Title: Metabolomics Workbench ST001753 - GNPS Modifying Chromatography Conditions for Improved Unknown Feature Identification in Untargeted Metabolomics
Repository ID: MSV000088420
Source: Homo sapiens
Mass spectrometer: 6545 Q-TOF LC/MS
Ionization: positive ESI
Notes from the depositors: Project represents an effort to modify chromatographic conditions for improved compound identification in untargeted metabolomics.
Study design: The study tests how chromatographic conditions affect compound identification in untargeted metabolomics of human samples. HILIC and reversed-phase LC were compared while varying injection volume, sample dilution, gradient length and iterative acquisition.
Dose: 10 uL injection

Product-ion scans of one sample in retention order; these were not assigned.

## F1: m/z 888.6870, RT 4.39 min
strong (>30%): 888.683 104.107
weak (<5%): 253.745 105.106 60.081

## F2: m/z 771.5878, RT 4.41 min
strong (>30%): 184.074
medium (5-30%): 771.578
weak (<5%): 185.076

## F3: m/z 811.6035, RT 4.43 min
strong (>30%): 811.604 184.073
medium (5-30%): 185.077

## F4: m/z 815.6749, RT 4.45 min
strong (>30%): 184.073
medium (5-30%): 758.571 185.076
weak (<5%): 186.078 86.096

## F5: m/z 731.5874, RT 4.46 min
strong (>30%): 184.073

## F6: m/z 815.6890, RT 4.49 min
strong (>30%): 815.695 184.073
medium (5-30%): 758.568 185.077

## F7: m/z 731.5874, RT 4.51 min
strong (>30%): 184.074
weak (<5%): 185.078

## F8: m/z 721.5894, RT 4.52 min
strong (>30%): 721.592 184.074
medium (5-30%): 185.077
weak (<5%): 104.107

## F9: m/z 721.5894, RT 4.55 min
strong (>30%): 721.590 184.073
medium (5-30%): 185.077 104.108
weak (<5%): 86.096

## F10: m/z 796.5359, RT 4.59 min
strong (>30%): 796.530 184.073
medium (5-30%): 778.538 738.458 737.449 614.451 162.955 86.097
weak (<5%): 779.555 134.114

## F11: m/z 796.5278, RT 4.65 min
strong (>30%): 796.526 184.072
medium (5-30%): 778.540 737.452 162.954 86.096
weak (<5%): 738.441 655.566 125.093 125.003

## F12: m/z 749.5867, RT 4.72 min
strong (>30%): 749.591 184.074
medium (5-30%): 609.524 385.270 365.264 364.260 361.274 185.077 124.999
weak (<5%): 386.281

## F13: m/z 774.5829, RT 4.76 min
strong (>30%): 756.552 184.073
medium (5-30%): 757.550
weak (<5%): 385.273 185.076 86.096

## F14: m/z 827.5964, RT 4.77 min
strong (>30%): 809.587 184.073
medium (5-30%): 827.597 810.592 185.075

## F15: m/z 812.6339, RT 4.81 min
strong (>30%): 184.073
weak (<5%): 794.597 185.075

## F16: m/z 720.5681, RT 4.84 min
strong (>30%): 720.561 184.074
medium (5-30%): 104.107
weak (<5%): 185.076

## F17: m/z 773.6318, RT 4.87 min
strong (>30%): 184.073
medium (5-30%): 756.555 385.274 185.077

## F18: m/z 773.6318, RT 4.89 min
strong (>30%): 184.073
medium (5-30%): 773.635 756.551
weak (<5%): 185.076 86.095

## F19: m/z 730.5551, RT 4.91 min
strong (>30%): 184.073
medium (5-30%): 185.076

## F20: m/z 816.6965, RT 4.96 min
strong (>30%): 816.703 184.073
medium (5-30%): 758.566 185.076
weak (<5%): 759.574 86.095

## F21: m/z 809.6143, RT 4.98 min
strong (>30%): 184.073
medium (5-30%): 792.587 185.075

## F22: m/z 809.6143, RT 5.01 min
strong (>30%): 184.073
medium (5-30%): 792.587 185.075

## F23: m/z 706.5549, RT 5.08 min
strong (>30%): 184.074
medium (5-30%): 186.078 185.077

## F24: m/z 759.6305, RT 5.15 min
strong (>30%): 184.073
medium (5-30%): 185.076

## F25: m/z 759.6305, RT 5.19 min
strong (>30%): 184.073
medium (5-30%): 759.631 185.077

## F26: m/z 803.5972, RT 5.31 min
strong (>30%): 785.586 184.073
medium (5-30%): 803.602 786.592 185.077

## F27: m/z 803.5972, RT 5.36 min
strong (>30%): 785.589 184.073
medium (5-30%): 803.598 786.592 185.075
weak (<5%): 186.078

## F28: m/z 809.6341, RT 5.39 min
strong (>30%): 184.073
weak (<5%): 185.078

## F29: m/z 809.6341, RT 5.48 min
strong (>30%): 184.073
weak (<5%): 185.079

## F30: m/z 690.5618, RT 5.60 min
strong (>30%): 184.073
medium (5-30%): 690.560 185.076
weak (<5%): 186.079

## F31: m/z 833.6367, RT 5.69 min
strong (>30%): 758.569 184.073
medium (5-30%): 833.642 759.575 185.077
weak (<5%): 775.443 472.458

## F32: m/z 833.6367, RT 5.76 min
strong (>30%): 758.568 184.073
medium (5-30%): 833.639 759.573
weak (<5%): 774.573 474.369 451.366 185.076

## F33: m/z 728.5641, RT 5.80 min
strong (>30%): 184.073
medium (5-30%): 728.570 337.278
weak (<5%): 587.541 392.293 339.290

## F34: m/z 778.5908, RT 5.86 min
strong (>30%): 703.576 387.289 184.072
medium (5-30%): 704.577 637.552 392.295 388.291 386.275 361.273 185.073

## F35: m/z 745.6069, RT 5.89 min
strong (>30%): 604.534 184.073
medium (5-30%): 745.608 728.512
weak (<5%): 605.547 185.076 133.086

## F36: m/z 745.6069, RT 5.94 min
strong (>30%): 184.073
medium (5-30%): 605.554 604.537 185.074
weak (<5%): 728.529

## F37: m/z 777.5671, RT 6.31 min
strong (>30%): 637.552 386.272 184.073
medium (5-30%): 760.554 636.545 392.292 390.280 387.288 385.271 198.121

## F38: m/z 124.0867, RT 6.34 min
strong (>30%): 124.084 83.060 42.035
medium (5-30%): 79.054 67.029 51.022 45.033
weak (<5%): 108.043 107.060

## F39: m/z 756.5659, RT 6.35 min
strong (>30%): 184.074
medium (5-30%): 756.565 615.562 420.321 337.275

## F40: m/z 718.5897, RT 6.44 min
strong (>30%): 184.073
medium (5-30%): 718.592 577.518 185.076

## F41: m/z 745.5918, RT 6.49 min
strong (>30%): 604.540 184.073
medium (5-30%): 605.546 603.541
weak (<5%): 104.109 60.081

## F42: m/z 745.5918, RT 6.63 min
strong (>30%): 604.538 184.073
medium (5-30%): 605.538 603.531 338.273
weak (<5%): 320.263 185.073 155.010

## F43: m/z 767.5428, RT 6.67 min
strong (>30%): 627.532
medium (5-30%): 767.540 626.519 341.304 184.073
weak (<5%): 625.522 340.293 44.050

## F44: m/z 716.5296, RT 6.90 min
strong (>30%): 575.501 184.073
medium (5-30%): 698.558 576.510
weak (<5%): 185.078 69.033 45.045

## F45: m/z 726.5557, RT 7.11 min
strong (>30%): 726.558 184.073
medium (5-30%): 667.486 585.522 337.274 86.097 44.051
weak (<5%): 666.489 543.498 363.285

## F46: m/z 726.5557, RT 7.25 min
strong (>30%): 726.559
medium (5-30%): 667.486 585.522 543.496 337.275 184.074
weak (<5%): 666.498 542.471 146.981 86.094

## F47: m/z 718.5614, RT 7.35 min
strong (>30%): 577.520 184.074
medium (5-30%): 578.518 185.076
weak (<5%): 576.507 69.069

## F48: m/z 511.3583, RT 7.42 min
strong (>30%): 511.364 184.073 104.107
medium (5-30%): 493.350 339.290 328.291 185.078 105.110
weak (<5%): 268.263 186.072

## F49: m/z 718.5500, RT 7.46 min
strong (>30%): 577.516 184.073
medium (5-30%): 578.522 185.077
weak (<5%): 151.100 104.107 99.116 71.086

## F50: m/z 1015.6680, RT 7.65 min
strong (>30%): 1015.668
medium (5-30%): 520.336 184.076 104.108
weak (<5%): 809.639 735.420 518.306 496.336 335.219 313.235

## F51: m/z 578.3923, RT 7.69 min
strong (>30%): 520.339 184.073
medium (5-30%): 521.343 503.334 502.324 459.234 338.129 104.106
weak (<5%): 59.061

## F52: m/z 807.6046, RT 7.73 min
strong (>30%): 184.074
medium (5-30%): 748.563
weak (<5%): 748.483 624.572 185.077 71.073 71.048

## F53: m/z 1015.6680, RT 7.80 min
strong (>30%): 1015.672
medium (5-30%): 520.343 496.339 104.107
weak (<5%): 521.339 510.357 497.337 284.762 185.002 184.072

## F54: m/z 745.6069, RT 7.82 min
strong (>30%): 745.615 184.073
medium (5-30%): 605.547 604.536
weak (<5%): 185.075

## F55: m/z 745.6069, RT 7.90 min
strong (>30%): 184.073
medium (5-30%): 745.611 605.551 604.537 185.076
weak (<5%): 120.087 104.104 86.096

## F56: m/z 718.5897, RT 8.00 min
strong (>30%): 184.073
medium (5-30%): 718.590 578.521 577.517 185.076

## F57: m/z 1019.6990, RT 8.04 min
strong (>30%): 1019.697
medium (5-30%): 524.373 496.332 184.074 104.107
weak (<5%): 707.427 591.979 518.328 478.327 471.868

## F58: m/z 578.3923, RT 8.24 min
strong (>30%): 520.340
medium (5-30%): 521.335 518.321 502.336 253.286 184.074 104.106
weak (<5%): 313.967 86.097 60.079

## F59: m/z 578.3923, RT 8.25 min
strong (>30%): 520.340
medium (5-30%): 521.339 518.317 502.330 184.073 133.085 104.106
weak (<5%): 520.289 103.036 89.060

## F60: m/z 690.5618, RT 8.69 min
strong (>30%): 184.073
medium (5-30%): 690.560 185.077 125.000

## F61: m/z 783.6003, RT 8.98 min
strong (>30%): 184.073
weak (<5%): 185.077

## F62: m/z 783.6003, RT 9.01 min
strong (>30%): 184.074
medium (5-30%): 185.077

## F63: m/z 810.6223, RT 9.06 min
strong (>30%): 184.074
weak (<5%): 185.077

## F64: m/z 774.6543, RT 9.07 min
strong (>30%): 774.652 184.074
medium (5-30%): 185.076
weak (<5%): 756.545

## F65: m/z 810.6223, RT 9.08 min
strong (>30%): 184.073

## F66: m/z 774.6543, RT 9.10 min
strong (>30%): 774.653 184.073
medium (5-30%): 185.077

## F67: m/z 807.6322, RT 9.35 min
strong (>30%): 807.635 184.073
medium (5-30%): 748.560 185.079

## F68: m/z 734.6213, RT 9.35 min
strong (>30%): 734.622 184.074
medium (5-30%): 185.076
weak (<5%): 186.078 59.061

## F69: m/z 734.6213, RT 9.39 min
strong (>30%): 185.076 184.073
medium (5-30%): 734.622
weak (<5%): 186.077

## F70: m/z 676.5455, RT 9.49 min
strong (>30%): 184.073
medium (5-30%): 676.546 185.076

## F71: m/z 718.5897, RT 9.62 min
strong (>30%): 184.073
medium (5-30%): 718.591 185.077

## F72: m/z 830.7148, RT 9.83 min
strong (>30%): 830.718 184.073
medium (5-30%): 185.077

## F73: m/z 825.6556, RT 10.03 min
strong (>30%): 184.072
medium (5-30%): 766.549
weak (<5%): 807.669 767.552 751.510 86.094

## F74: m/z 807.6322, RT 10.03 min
strong (>30%): 807.633 184.073
medium (5-30%): 262.052 185.074
weak (<5%): 748.563 465.437 86.097

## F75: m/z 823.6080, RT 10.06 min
strong (>30%): 823.607
medium (5-30%): 765.530 764.526 184.072 86.096
weak (<5%): 821.672 805.577 679.943 640.548 162.955

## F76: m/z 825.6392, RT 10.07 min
strong (>30%): 766.545 184.073
medium (5-30%): 808.664 767.554 607.853 162.956 86.096
weak (<5%): 562.329 164.954 71.072

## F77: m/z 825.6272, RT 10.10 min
strong (>30%): 825.625 184.073
medium (5-30%): 767.554 766.548 162.958
weak (<5%): 741.543 643.559 552.254 449.440 86.096

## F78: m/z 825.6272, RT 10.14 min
strong (>30%): 825.621
medium (5-30%): 766.549 185.079 184.074
weak (<5%): 782.573 767.549 447.652 165.089 162.955 86.095

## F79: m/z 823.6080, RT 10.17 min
strong (>30%): 823.608 764.529
medium (5-30%): 503.686 262.051 260.759 184.072
weak (<5%): 763.523 640.529 552.689 59.061

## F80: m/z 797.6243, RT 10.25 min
strong (>30%): 184.073
medium (5-30%): 738.517 86.097

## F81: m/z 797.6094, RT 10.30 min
strong (>30%): 738.517 184.072
medium (5-30%): 738.457 737.500 614.518 423.761 421.759 225.163 162.953 86.096

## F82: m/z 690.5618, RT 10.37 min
strong (>30%): 184.073
medium (5-30%): 690.563 185.077

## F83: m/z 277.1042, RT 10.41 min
strong (>30%): 189.065 151.094 123.121 73.064

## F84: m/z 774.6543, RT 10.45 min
strong (>30%): 774.656 184.073
medium (5-30%): 185.076
weak (<5%): 186.076 125.000

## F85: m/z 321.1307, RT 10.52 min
strong (>30%): 321.132
medium (5-30%): 216.177 95.086
weak (<5%): 112.896

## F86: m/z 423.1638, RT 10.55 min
strong (>30%): 423.161
medium (5-30%): 101.069
weak (<5%): 177.063

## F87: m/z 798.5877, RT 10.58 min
strong (>30%): 798.597
medium (5-30%): 740.522 739.521 184.072 162.956 40.961
weak (<5%): 741.523 738.519 715.490 714.502

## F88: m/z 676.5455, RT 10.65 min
strong (>30%): 184.073
medium (5-30%): 676.544 185.075

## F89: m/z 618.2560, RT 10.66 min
strong (>30%): 534.296
medium (5-30%): 535.299 475.220 104.107
weak (<5%): 206.886 105.109

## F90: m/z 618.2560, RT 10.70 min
strong (>30%): 534.294 104.107
medium (5-30%): 535.297 475.223 162.955

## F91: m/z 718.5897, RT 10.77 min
strong (>30%): 184.074
medium (5-30%): 718.594 186.077 185.077
weak (<5%): 560.305 104.105

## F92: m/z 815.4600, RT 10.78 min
strong (>30%): 741.529 184.072
medium (5-30%): 815.450 742.531 682.458
weak (<5%): 740.527 86.095

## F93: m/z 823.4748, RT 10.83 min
strong (>30%): 739.516
medium (5-30%): 764.523 740.515 680.437

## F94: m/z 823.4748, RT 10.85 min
strong (>30%): 739.515
medium (5-30%): 740.514 680.445 86.095
weak (<5%): 764.538 681.454 290.848 162.959

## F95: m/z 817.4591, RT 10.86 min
strong (>30%): 743.535 741.530
medium (5-30%): 817.469 817.448 742.529 683.460 682.449 584.311 184.073 162.954

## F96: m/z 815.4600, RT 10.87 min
strong (>30%): 741.528 184.074
medium (5-30%): 742.536 739.511 682.455
weak (<5%): 815.460 185.074 162.954

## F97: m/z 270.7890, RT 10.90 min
strong (>30%): 112.895
medium (5-30%): 172.084
weak (<5%): 186.822 148.087 111.077 40.961

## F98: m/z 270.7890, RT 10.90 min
strong (>30%): 112.895
medium (5-30%): 40.961

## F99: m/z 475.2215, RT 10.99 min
strong (>30%): 475.222 441.282 236.233 162.954
medium (5-30%): 417.132 314.275

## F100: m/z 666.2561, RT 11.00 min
strong (>30%): 582.295
medium (5-30%): 583.298 523.223 162.956 104.106
weak (<5%): 399.221

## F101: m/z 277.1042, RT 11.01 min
strong (>30%): 116.890
medium (5-30%): 45.033
weak (<5%): 116.934

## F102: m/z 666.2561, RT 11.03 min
strong (>30%): 582.295
medium (5-30%): 583.293 523.228 125.131 104.107
weak (<5%): 86.094

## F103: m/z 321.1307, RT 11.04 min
strong (>30%): 321.132 305.226
medium (5-30%): 96.926
weak (<5%): 305.278

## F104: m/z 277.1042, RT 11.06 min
strong (>30%): 116.892 81.069
medium (5-30%): 81.097 40.960

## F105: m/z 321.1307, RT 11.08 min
strong (>30%): 321.129
medium (5-30%): 78.984

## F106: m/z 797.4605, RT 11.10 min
strong (>30%): 713.499
medium (5-30%): 714.501 654.424
weak (<5%): 293.854 184.073 162.954 86.095

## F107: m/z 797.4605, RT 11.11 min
strong (>30%): 713.497
medium (5-30%): 714.501 654.428
weak (<5%): 714.569 655.419

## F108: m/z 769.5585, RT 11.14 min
strong (>30%): 769.558 710.486
medium (5-30%): 711.494 616.726 534.298 440.706 270.788 162.957 106.078
weak (<5%): 348.708

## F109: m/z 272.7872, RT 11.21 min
strong (>30%): 114.893 112.897
medium (5-30%): 231.118 108.060 107.049

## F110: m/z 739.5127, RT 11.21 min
strong (>30%): 739.516 680.443
medium (5-30%): 86.096
weak (<5%): 681.431 656.285 582.274 556.741 162.949

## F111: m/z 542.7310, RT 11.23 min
strong (>30%): 290.847 206.886 184.073 122.925
medium (5-30%): 104.106
weak (<5%): 525.314 524.315 291.852

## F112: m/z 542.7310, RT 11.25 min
strong (>30%): 290.849 206.885 184.074 122.924
medium (5-30%): 185.078 104.107
weak (<5%): 206.853 108.108

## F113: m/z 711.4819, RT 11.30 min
strong (>30%): 711.486 652.412
medium (5-30%): 562.335 558.293 460.769 458.777 292.843 290.846 206.885 86.098

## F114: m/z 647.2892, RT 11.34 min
strong (>30%): 563.327 184.072
medium (5-30%): 564.332 562.327 105.111 104.107
weak (<5%): 505.256 185.079

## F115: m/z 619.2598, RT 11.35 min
strong (>30%): 535.299
medium (5-30%): 536.299 534.296 476.227 475.222 290.847 282.815 162.953 105.110 104.107

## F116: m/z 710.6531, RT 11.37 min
strong (>30%): 458.766 290.846
medium (5-30%): 652.407 542.736 374.809 341.152 206.886
weak (<5%): 542.243

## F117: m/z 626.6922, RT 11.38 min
strong (>30%): 290.847 206.886
medium (5-30%): 374.811 122.924
weak (<5%): 458.765

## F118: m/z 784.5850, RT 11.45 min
strong (>30%): 532.702 448.739 364.774 290.844 280.817 184.072
medium (5-30%): 448.785 206.885 122.923 121.052
